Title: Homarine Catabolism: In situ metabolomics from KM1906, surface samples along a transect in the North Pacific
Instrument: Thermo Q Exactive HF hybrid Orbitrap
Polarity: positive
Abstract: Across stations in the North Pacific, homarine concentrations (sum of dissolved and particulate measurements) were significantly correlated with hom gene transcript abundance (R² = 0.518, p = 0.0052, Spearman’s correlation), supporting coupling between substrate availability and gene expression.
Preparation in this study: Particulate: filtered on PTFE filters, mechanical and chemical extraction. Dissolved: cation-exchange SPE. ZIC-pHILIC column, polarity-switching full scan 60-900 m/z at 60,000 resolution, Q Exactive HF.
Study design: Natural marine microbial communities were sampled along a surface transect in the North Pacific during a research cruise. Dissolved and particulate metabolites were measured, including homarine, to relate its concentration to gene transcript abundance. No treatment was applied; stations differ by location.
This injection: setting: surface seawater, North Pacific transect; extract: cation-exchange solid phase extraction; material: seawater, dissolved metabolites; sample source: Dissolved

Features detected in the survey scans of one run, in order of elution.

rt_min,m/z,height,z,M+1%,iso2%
0.07,124.039,6.1e4,-,-,-
0.13,140.143,5.1e4,-,-,-
0.13,423.156,3.3e4,-,-,-
0.14,367.094,6.5e4,-,-,-
0.14,436.343,5.9e4,-,-,-
0.14,86.080,3.6e4,-,-,-
0.14,108.045,2.7e4,-,-,-
0.14,102.067,1.8e4,-,-,-
0.16,410.161,5.7e4,-,-,-
0.16,365.104,5.2e4,-,-,-
0.16,312.229,4.8e4,-,-,-
0.16,73.040,3.2e4,-,-,-
0.16,709.515,2.4e4,-,-,-
0.16,85.051,2.4e4,-,-,-
0.17,358.201,6.1e4,-,-,-
0.17,354.099,3.9e4,-,-,-
0.17,358.234,3.2e4,-,-,-
0.17,289.249,3.1e4,-,-,-
0.17,117.066,2.0e4,-,-,-
0.19,136.076,4.2e4,-,-,-
0.19,129.091,3.6e4,-,-,-
0.19,122.060,3.3e4,-,-,-
0.19,191.111,2.1e4,-,-,-
0.21,107.071,3.6e4,-,-,-
0.21,179.064,3.3e4,-,-,-
0.21,338.056,3.1e4,-,-,-
0.21,137.057,1.7e4,-,-,-
0.22,139.075,1.8e4,-,-,-
0.24,388.212,3.0e4,-,-,-
0.24,120.056,2.7e4,-,-,-
0.25,120.081,2.4e4,-,-,-
0.25,325.081,2.4e4,-,-,-
0.25,249.185,1.7e4,-,-,-
0.25,172.170,1.7e4,-,-,-
0.27,105.045,2.9e4,-,-,-
0.27,256.165,2.2e4,-,-,-
0.27,185.154,2.1e4,-,-,-
0.27,209.013,1.8e4,-,-,-
0.28,536.166,3.2e4,-,-,-
0.28,186.953,2.8e4,-,-,-
0.28,150.091,2.5e4,-,-,-
0.28,186.185,2.2e4,-,-,-
0.28,427.141,2.0e4,-,-,-
0.28,113.071,1.9e4,-,-,-
0.28,210.029,1.9e4,-,-,-
0.28,171.102,1.7e4,-,-,-
0.30,136.112,3.4e4,-,-,-
0.30,156.991,2.6e4,-,-,-
0.30,159.121,2.0e4,-,-,-
0.30,239.128,1.9e4,-,-,-
0.30,191.128,1.8e4,-,-,-
0.30,186.168,1.8e4,-,-,-
0.30,209.154,1.7e4,-,-,-
0.30,158.093,1.7e4,-,-,-
0.30,228.123,1.5e4,-,-,-
0.30,126.066,1.5e4,-,-,-
0.30,275.278,1.4e4,-,-,-
0.31,158.097,2.9e4,-,-,-
0.31,242.223,2.4e4,-,-,-
0.31,382.130,2.1e4,-,-,-
0.33,153.128,1.7e4,-,-,-
0.33,115.087,1.5e4,-,-,-
0.34,428.276,2.5e4,-,-,-
0.36,126.075,2.0e4,-,-,-
0.36,208.935,1.8e4,-,-,-
0.38,125.082,2.3e4,-,-,-
0.38,310.061,1.8e4,-,-,-
0.38,318.300,1.8e4,-,-,-
0.39,148.112,3.2e4,-,-,-
0.39,212.033,3.0e4,-,-,-
0.39,101.079,2.6e4,-,-,-
0.39,71.050,2.4e4,-,-,-
0.39,151.096,2.2e4,-,-,-
0.39,208.170,1.9e4,-,-,-
0.39,72.045,1.5e4,-,-,-
0.39,80.949,1.5e4,-,-,-
0.41,268.155,1.8e4,-,-,-
0.41,60.058,1.7e4,-,-,-
0.41,198.149,1.6e4,-,-,-
0.42,255.075,2.9e4,-,-,-
0.42,172.097,2.1e4,-,-,-
0.42,181.015,2.1e4,-,-,-
0.42,462.147,1.4e4,-,-,-
0.44,288.113,5.5e4,-,-,-
0.44,314.148,2.2e4,-,-,-
0.44,121.101,1.6e4,-,-,-
0.44,213.065,1.6e4,-,-,-
0.44,533.281,1.5e4,-,-,-
0.44,359.205,1.5e4,-,-,-
0.44,182.027,1.5e4,-,-,-
0.44,482.406,1.4e4,-,-,-
0.44,251.223,1.4e4,-,-,-
0.45,383.114,2.2e4,-,-,-
0.47,227.359,2.2e4,-,-,-
0.47,166.975,1.9e4,-,-,-
0.47,306.181,1.7e4,-,-,-
0.47,287.121,1.7e4,-,-,-
0.49,537.166,1.9e4,-,-,-
0.49,270.038,1.6e4,-,-,-
0.52,316.285,1.5e4,-,-,-
